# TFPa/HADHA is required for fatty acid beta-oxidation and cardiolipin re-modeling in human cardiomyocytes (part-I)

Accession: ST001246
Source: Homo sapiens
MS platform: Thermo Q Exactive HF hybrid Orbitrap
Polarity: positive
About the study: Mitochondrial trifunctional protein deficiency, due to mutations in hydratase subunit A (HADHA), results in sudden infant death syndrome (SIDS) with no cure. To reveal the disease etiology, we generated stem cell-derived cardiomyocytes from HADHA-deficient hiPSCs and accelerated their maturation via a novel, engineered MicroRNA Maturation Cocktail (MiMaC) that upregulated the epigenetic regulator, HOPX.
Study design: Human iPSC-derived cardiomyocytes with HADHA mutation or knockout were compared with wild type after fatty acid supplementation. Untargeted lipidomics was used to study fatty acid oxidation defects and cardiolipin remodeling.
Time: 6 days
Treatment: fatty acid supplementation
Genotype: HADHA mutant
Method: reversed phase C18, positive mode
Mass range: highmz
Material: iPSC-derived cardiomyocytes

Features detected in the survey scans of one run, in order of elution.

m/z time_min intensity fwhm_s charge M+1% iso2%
1426.239 6.85 1.0e5 3 1 61 -
1602.161 6.85 7.9e4 4 - - -
1608.670 6.85 6.5e4 3 1 85 30
1624.141 6.85 6.5e4 4 - - -
1616.324 6.85 6.5e4 3 1 114 -
1228.862 6.85 6.0e4 3 - - -
1604.192 6.85 5.9e4 3 1 98 -
1582.220 6.85 5.4e4 3 1 104 60
1626.172 6.85 5.4e4 4 1 85 -
1748.069 6.85 5.3e4 4 - - -
1453.192 6.85 5.3e4 3 1 110 48
1427.165 6.85 4.9e4 3 1 133 -
1588.193 6.86 3.4e5 3 1 33 -
1400.227 6.86 1.0e5 3 - - -
1447.104 6.86 6.6e4 3 1 88 -
1612.192 6.86 5.1e4 4 1 62 -
1988.981 6.86 4.0e4 2 1 51 -
1586.692 6.86 5.8e4 3 1 73 -
1648.161 6.86 4.3e4 4 1 127 90
1597.179 6.86 4.2e4 3 2 171 -
1287.821 6.86 3.5e4 4 2 94 -
1682.097 6.86 3.5e4 4 1 95 85
1630.151 6.87 3.6e5 4 1 107 57
1688.110 6.87 1.1e5 4 1 105 87
1611.176 6.87 9.1e4 4 - - -
1401.233 6.87 8.5e4 3 1 52 -
1619.660 6.87 5.9e4 3 2 117 -
1603.160 6.87 5.5e4 4 - - -
1625.138 6.87 5.4e4 4 - - -
1229.363 6.87 5.0e4 3 - - -
1590.203 6.87 4.5e4 4 1 55 -
1746.065 6.87 4.4e4 4 1 94 -
1692.120 6.87 4.3e4 4 1 69 -
1749.073 6.87 4.3e4 4 1 106 -
1228.358 6.87 3.6e4 3 - - -
1648.643 6.87 3.5e4 2 2 153 -
1630.652 6.87 3.5e4 3 1 83 -
1217.869 6.87 3.4e4 3 2 95 -
1728.120 6.87 3.4e4 4 - - -
1715.133 6.87 3.4e4 3 1 98 86
1262.177 6.89 4.2e4 2 - - -
1289.135 6.90 7.9e4 4 1 84 40
1314.209 6.91 7.3e4 3 1 90 39
1238.182 6.95 3.6e4 4 1 72 -
1216.748 7.04 3.5e4 4 1 74 56
1262.373 7.06 3.6e4 4 - - -
1248.363 7.08 8.1e4 4 1 107 87
1247.359 7.08 5.8e4 4 - - -
1263.374 7.08 4.1e4 4 1 82 60
1262.135 7.09 1.2e5 4 1 99 40
1287.523 7.21 3.8e4 3 - - -
1375.967 7.21 3.9e4 3 - - -
1346.986 7.21 3.7e4 3 - - -
1246.542 7.22 7.7e4 3 1 19 -
1332.977 7.22 7.1e4 3 - - -
1306.007 7.22 3.6e4 3 - - -
1375.466 7.22 3.4e4 4 1 94 -
1652.386 7.22 2.5e5 2 1 110 58
1274.517 7.22 1.4e5 3 - - -
1334.479 7.22 5.1e4 3 - - -
1316.504 7.22 4.6e4 3 2 133 -
1346.486 7.22 4.6e4 3 - - -
1331.976 7.22 3.9e4 4 - - -
1288.528 7.22 3.9e4 3 - - -
1276.523 7.22 3.6e4 3 - - -
1247.041 7.22 3.5e4 3 - - -
1275.018 7.23 1.3e5 3 2 77 -
1245.036 7.23 1.0e5 3 2 156 -
1274.015 7.23 8.9e4 3 - - -
1630.406 7.23 7.0e4 2 1 99 66
1345.986 7.23 4.1e4 3 - - -
1361.454 7.23 3.6e4 3 2 126 -
1318.007 7.23 3.5e4 3 - - -
1302.996 7.23 6.4e4 3 2 148 -
1333.977 7.23 6.2e4 3 1 51 -
1332.475 7.23 5.4e4 3 1 125 -
1288.025 7.23 5.0e4 3 - - -
1711.351 7.23 3.5e4 3 - - -
1484.244 7.24 1.5e5 2 1 92 47
1316.104 7.26 1.6e5 3 1 90 44
1216.071 7.38 6.7e4 3 1 81 36
1242.086 7.41 9.2e4 3 1 78 36
1268.100 7.43 1.4e5 3 1 89 40
1293.166 7.46 4.0e5 2 1 97 45
1267.149 7.47 6.5e4 2 - - -
1268.156 7.48 6.4e4 2 1 37 11
1482.306 7.48 4.3e4 3 1 100 -
1296.250 7.49 8.6e4 3 1 83 41
1270.237 7.50 4.1e4 3 1 87 45
1266.205 7.52 2.6e5 3 1 89 39
1302.243 7.52 3.7e4 3 1 95 -
1322.380 7.52 1.2e5 3 1 104 88
1321.376 7.52 8.2e4 4 - - -
1276.229 7.52 5.0e4 3 1 89 -
1336.392 7.54 8.3e4 4 1 113 102
1410.412 7.94 7.9e4 4 1 132 -
1395.398 7.94 7.0e4 4 1 135 -
1234.366 8.02 6.1e4 3 1 111 -
1322.270 8.14 3.8e5 3 1 94 43
1470.419 8.32 9.2e4 3 1 110 99
1484.431 8.32 6.6e4 4 1 135 -
1469.419 8.32 5.7e4 3 - - -
1442.408 8.32 3.6e5 3 - - -
1311.384 8.43 4.3e4 3 1 65 37
1308.385 8.43 4.2e4 4 - - -
1309.385 8.44 5.2e4 3 1 108 -
1544.439 8.67 6.5e4 4 - - -
1561.449 8.67 5.4e4 4 1 71 43
1558.451 8.67 5.2e4 4 1 130 -
1543.439 8.67 3.8e4 4 - - -
1516.427 8.67 2.6e5 4 1 147 -
1545.438 8.68 6.8e4 4 1 98 68
1560.450 8.68 6.0e4 4 - - -
1393.919 8.71 5.6e4 8 - - -
1371.937 8.71 4.8e4 9 - - -
1394.923 8.72 4.4e4 8 - - -
1388.964 8.72 4.4e4 9 - - -
1464.995 8.74 1.0e5 10 1 89 -
1523.859 8.74 8.0e4 6 - - -
1444.928 8.74 6.1e4 6 - - -
1389.967 8.74 3.5e4 10 - - -
1441.914 8.75 3.2e5 4 - - -
1443.922 8.75 1.5e5 5 - - -
1521.855 8.75 1.1e5 5 1 92 -
1524.861 8.75 4.7e4 7 - - -
1579.813 8.76 4.0e4 5 1 105 -
1463.899 8.76 2.8e5 6 1 85 -
1442.917 8.76 2.9e5 4 - - -
1565.941 8.77 5.0e4 2 - - -
1519.953 8.78 6.4e4 3 1 42 -
1600.877 8.78 3.5e4 2 - - -
1597.890 8.79 6.6e4 2 - - -
1506.365 8.79 3.7e4 4 2 214 -
1539.928 8.79 1.8e5 5 - - -
1465.904 8.79 1.6e5 7 1 88 -
1523.980 8.79 1.4e5 8 1 34 -
1543.963 8.79 8.4e4 5 1 69 32
1692.805 8.79 6.1e4 4 - - -
1650.821 8.79 5.1e4 4 - - -
1518.438 8.79 4.9e4 2 - - -
1535.365 8.79 4.2e4 4 2 122 -
1564.342 8.79 3.8e4 2 1 72 -
1673.813 8.79 3.8e4 4 1 95 -
1616.356 8.79 3.8e4 1 - - -
1585.838 8.79 3.8e4 3 1 106 -
1608.325 8.79 3.8e4 4 - - -
1583.825 8.79 3.6e4 5 - - -
1619.323 8.79 3.6e4 3 - - -
1463.404 8.79 3.6e4 3 1 106 -
1649.315 8.79 3.5e4 5 1 77 -
1456.424 8.80 6.1e4 3 2 109 -
1573.373 8.80 4.6e4 5 - - -
1595.847 8.80 4.5e4 5 - - -
1657.853 8.80 3.8e4 3 - - -
1686.781 8.80 3.7e4 3 - - -
1725.744 8.80 3.5e4 4 1 90 -
1383.398 8.81 6.5e4 4 1 134 -
1524.378 8.81 4.0e4 3 1 96 -
1602.353 8.81 3.4e4 5 - - -
1466.415 8.81 1.6e5 4 1 57 -
1606.831 8.81 1.6e5 4 1 104 86
1548.372 8.81 1.5e5 4 1 87 64
1477.406 8.81 1.5e5 4 - - -
1477.900 8.81 1.3e5 5 - - -
1465.418 8.81 8.2e4 3 - - -
1544.859 8.81 8.1e4 3 1 97 69
1615.867 8.81 7.3e4 3 1 98 -
1598.887 8.81 7.1e4 5 1 69 -
1577.346 8.81 6.9e4 4 2 107 -
1579.861 8.81 5.7e4 3 - - -
1691.794 8.81 5.1e4 5 - - -
1723.741 8.81 5.1e4 4 - - -
1649.818 8.81 5.0e4 4 - - -
1495.377 8.81 4.9e4 3 - - -
1531.383 8.81 4.7e4 5 - - -
1560.895 8.81 4.4e4 2 - - -
1621.340 8.81 4.2e4 4 1 58 -
1751.759 8.81 3.4e4 3 - - -
1626.893 8.81 3.3e4 3 - - -
1478.917 8.81 3.3e5 4 2 165 -
1483.891 8.81 2.0e5 4 1 94 56
1540.933 8.81 1.5e5 5 - - -
1455.922 8.81 1.1e5 4 1 62 -
1558.896 8.81 9.0e4 4 - - -
1563.850 8.81 6.6e4 3 1 69 -
1474.396 8.81 4.9e4 3 1 71 -
1454.425 8.81 4.8e4 3 2 219 -
1513.075 8.81 4.6e4 4 - - -
1592.357 8.81 4.6e4 4 - - -
1539.385 8.81 4.0e4 4 - - -
1628.814 8.81 3.7e4 2 1 117 -
1644.802 8.81 3.4e4 3 - - -
1519.387 8.82 2.1e5 4 2 102 -
1476.410 8.82 1.1e5 4 2 114 -
1566.845 8.82 5.9e4 3 - - -
1382.399 8.82 5.5e4 3 - - -
1618.845 8.82 5.0e4 4 - - -
1636.816 8.82 4.8e4 2 - - -
1980.218 8.82 3.9e4 2 - - -
1721.743 8.82 3.7e4 4 - - -
1599.807 8.82 3.5e4 3 - - -
1601.806 8.82 3.4e4 3 - - -
1605.824 8.83 1.5e5 4 - - -
1502.003 8.83 1.5e5 6 1 35 -
1515.422 8.83 1.3e5 4 - - -
1487.405 8.83 1.2e5 5 1 69 90
1587.875 8.83 9.0e4 4 1 93 -
1457.435 8.83 8.8e4 2 1 44 -
1441.195 8.83 8.2e4 4 1 84 -
1663.787 8.83 6.4e4 4 1 120 -
1484.394 8.83 6.2e4 3 - - -
1541.843 8.83 4.9e4 4 1 126 95
1546.366 8.83 4.9e4 3 2 115 -
1580.354 8.83 4.8e4 5 1 62 72
1538.374 8.83 4.1e4 2 2 143 -
1530.882 8.83 3.8e4 4 - - -
1609.339 8.83 3.6e4 2 - - -
1589.352 8.83 3.4e4 4 2 179 -
1461.912 8.84 2.1e5 5 1 87 -
1561.373 8.84 1.1e5 3 2 118 -
1442.154 8.84 1.0e5 3 - - -
1424.055 8.84 1.0e5 3 1 88 -
1441.084 8.84 1.0e5 3 - - -
1634.842 8.84 9.3e4 4 1 76 -
1528.421 8.84 9.0e4 5 1 54 -
1552.878 8.84 8.9e4 6 1 69 54
1544.401 8.84 8.7e4 4 - - -
1569.869 8.84 8.7e4 3 - - -
1424.164 8.84 8.3e4 4 1 89 -
1551.382 8.84 7.4e4 4 2 146 -
1457.944 8.84 7.0e4 4 - - -
1508.387 8.84 6.4e4 3 2 99 -
1603.856 8.84 6.2e4 4 1 76 -
1526.881 8.84 5.7e4 4 1 116 -
1572.874 8.84 5.6e4 5 - - -
1496.387 8.84 5.4e4 4 1 87 102
1534.901 8.84 5.0e4 5 - - -
1554.380 8.84 4.9e4 1 2 99 -
1559.897 8.84 4.7e4 5 - - -
1693.791 8.84 4.7e4 4 - - -
1536.861 8.84 4.6e4 5 2 110 -
1633.327 8.84 4.0e4 3 2 293 -
1480.932 8.85 3.6e5 5 2 130 -
1500.411 8.85 1.3e5 2 1 57 -
1532.397 8.85 1.2e5 3 2 154 -
1512.404 8.85 6.3e4 5 - - -
1557.397 8.85 5.7e4 5 1 116 85
1592.866 8.85 5.3e4 4 - - -
1540.380 8.85 4.4e4 2 1 96 -
1657.836 8.85 4.2e4 2 1 105 -
1287.861 8.85 3.9e4 2 - - -
1546.899 8.85 9.4e4 2 2 107 -
1576.385 8.85 5.8e4 3 - - -
1502.917 8.86 3.0e5 4 2 130 -
1545.396 8.86 1.4e5 5 2 161 -
1478.416 8.86 1.3e5 6 - - -
1574.373 8.86 9.2e4 2 2 266 -
1512.069 8.87 1.1e5 8 - - -
1526.082 8.87 9.9e4 4 - - -
1500.903 8.87 9.6e4 4 - - -
1286.861 8.87 4.5e4 3 - - -
1473.059 8.87 4.0e5 4 - - -
1472.174 8.87 3.7e5 5 1 102 -
1787.230 8.87 2.4e5 2 - - -
1498.971 8.87 2.1e5 7 - - -
1467.280 8.87 2.1e5 4 - - -
1511.914 8.87 1.8e5 9 - - -
1470.444 8.87 1.6e5 4 1 33 -
1477.992 8.87 5.4e4 4 - - -
1483.448 8.88 2.9e5 3 - - -
1431.966 8.88 2.1e5 5 1 99 -
1510.407 8.88 1.5e5 3 - - -
1523.070 8.89 1.6e5 4 - - -
1511.064 8.89 1.2e5 8 - - -
1572.052 8.89 8.4e4 3 - - -
1508.033 8.89 8.4e4 4 - - -
1471.743 8.91 2.5e5 4 - - -
1467.790 8.91 2.4e5 4 - - -
1509.044 8.91 1.4e5 4 1 116 -
1424.864 8.91 4.5e4 3 - - -
1551.097 8.91 3.8e5 5 1 83 45
1469.110 8.91 2.8e5 4 - - -
1513.417 8.91 2.6e5 5 - - -
1469.223 8.91 2.6e5 4 - - -
1786.220 8.91 2.4e5 5 - - -
1452.195 8.91 2.3e5 5 - - -
1482.946 8.91 2.2e5 8 - - -
1451.254 8.91 2.0e5 4 - - -
1788.230 8.91 2.0e5 4 - - -
1474.064 8.91 1.8e5 5 - - -
1501.918 8.91 1.7e5 3 - - -
1484.449 8.91 1.7e5 6 - - -
1524.074 8.91 1.4e5 4 1 89 -
1520.900 8.91 1.3e5 2 - - -
1571.048 8.91 1.3e5 4 - - -
1509.909 8.92 4.1e5 5 1 79 -
1433.969 8.92 9.7e4 4 - - -
1502.425 8.93 2.5e5 5 - - -
1512.917 8.93 2.0e5 5 - - -
1511.414 8.93 1.1e5 3 - - -
1455.992 8.93 1.1e5 4 - - -
1499.418 8.93 8.8e4 4 - - -
1517.429 8.93 4.0e5 5 - - -
1483.952 8.94 2.0e5 3 - - -
1513.925 8.94 2.9e5 8 - - -
1496.453 8.94 1.9e5 6 - - -
1542.398 8.94 1.3e5 3 1 62 -
1524.898 8.94 7.4e4 2 1 126 -
1552.891 8.94 6.8e4 2 - - -
1573.884 8.94 3.8e5 7 - - -
1521.402 8.94 1.5e5 4 1 57 -
1574.385 8.94 1.4e5 4 1 91 87
1433.947 8.94 1.0e5 4 1 74 -
1567.874 8.94 1.0e5 4 1 96 76
1532.898 8.94 7.5e4 3 - - -
1524.418 8.94 7.4e4 6 1 91 -
1603.872 8.94 7.2e4 3 2 101 -
1550.389 8.94 6.6e4 3 1 82 -
1488.429 8.94 6.2e4 3 - - -
1641.874 8.94 6.1e4 8 - - -
1514.422 8.95 1.6e5 6 - - -
1631.842 8.95 1.4e5 9 1 73 -
1584.917 8.95 1.1e5 6 - - -
1571.380 8.95 7.8e4 2 - - -
1591.875 8.95 6.5e4 2 - - -
1581.870 8.95 5.4e4 3 - - -
1624.863 8.95 4.7e4 6 - - -
1565.397 8.96 6.4e4 3 2 105 -
1479.422 8.96 3.8e4 3 - - -
1451.079 8.97 1.8e5 2 - - -
1451.144 8.97 1.7e5 2 - - -
1544.899 8.97 1.5e5 3 2 151 -
1467.216 8.97 1.5e5 2 - - -
1616.874 8.97 1.3e5 6 - - -
1578.900 8.97 1.1e5 6 1 52 40
1535.405 8.97 8.3e4 1 - - -
1564.893 8.97 7.2e4 6 1 93 -
1553.900 8.97 6.7e4 7 1 135 -
1512.428 8.97 6.4e4 9 - - -
1603.364 8.97 6.1e4 6 - - -
1604.874 8.97 6.1e4 7 - - -
1562.378 8.97 6.0e4 2 - - -
1472.055 8.97 5.7e4 3 - - -
1554.400 8.97 4.3e4 3 2 210 -
1558.413 8.97 2.0e5 5 2 116 -
1428.988 8.97 1.2e5 4 1 93 38
1515.436 8.97 1.2e5 6 - - -
1411.963 8.97 9.5e4 4 1 123 54
1563.096 8.97 5.5e4 2 - - -
1523.414 8.98 7.9e4 3 - - -
1597.892 8.98 7.7e4 5 - - -
1592.873 8.98 7.1e4 7 1 133 -
1568.399 8.98 4.8e4 3 - - -
1614.367 8.98 4.8e4 5 2 169 -
1634.348 8.98 4.8e4 5 - - -
1625.360 8.98 4.4e4 3 - - -
1588.894 8.98 1.5e5 5 1 68 48
1526.426 8.98 1.5e5 4 1 68 46
1589.399 8.98 1.1e5 5 - - -
1583.912 8.98 1.0e5 9 1 105 63
1560.418 8.98 9.4e4 4 - - -
1533.906 8.98 8.2e4 6 2 115 -
1584.385 8.98 7.9e4 5 2 132 -
1573.405 8.98 7.8e4 4 - - -
1555.405 8.98 7.0e4 6 2 123 -
1577.398 8.98 6.7e4 7 2 205 -
1564.391 8.98 6.0e4 6 - - -
1549.885 8.98 5.9e4 3 - - -
1493.236 8.98 5.3e4 4 - - -
1497.451 8.98 4.7e4 3 - - -
1625.836 8.98 4.3e4 6 - - -
1643.368 8.98 3.8e4 2 - - -
1528.934 8.99 2.5e5 5 2 154 -
1514.937 8.99 2.0e5 6 - - -
1617.363 8.99 9.8e4 4 2 102 -
1539.427 8.99 7.4e4 4 - - -
1627.366 8.99 6.9e4 3 - - -
1585.383 8.99 6.3e4 5 1 96 -
1689.802 8.99 5.9e4 4 1 85 -
1645.350 8.99 5.8e4 3 2 110 -
1537.421 8.99 5.7e4 5 - - -
1561.873 8.99 5.4e4 6 - - -
1647.351 8.99 5.4e4 6 1 86 -
1637.865 8.99 5.3e4 4 1 74 -
1548.413 8.99 5.2e4 4 - - -
1628.873 8.99 4.0e4 2 - - -
1605.871 9.00 5.1e4 6 1 70 102
1689.335 9.00 4.3e4 4 - - -
1578.409 9.00 4.2e4 4 - - -
1631.377 9.00 3.8e4 6 - - -
1550.412 9.00 3.4e4 4 - - -
1533.454 9.00 3.4e4 3 - - -
1590.441 9.01 3.2e5 4 1 149 -
1520.460 9.01 2.8e5 4 1 44 -
1530.945 9.01 2.2e5 5 2 117 -
1559.414 9.01 1.8e5 5 - - -
1559.919 9.01 1.5e5 5 - - -
1601.403 9.01 9.6e4 5 1 77 -
1615.877 9.01 9.2e4 7 - - -
1568.898 9.01 6.7e4 4 - - -
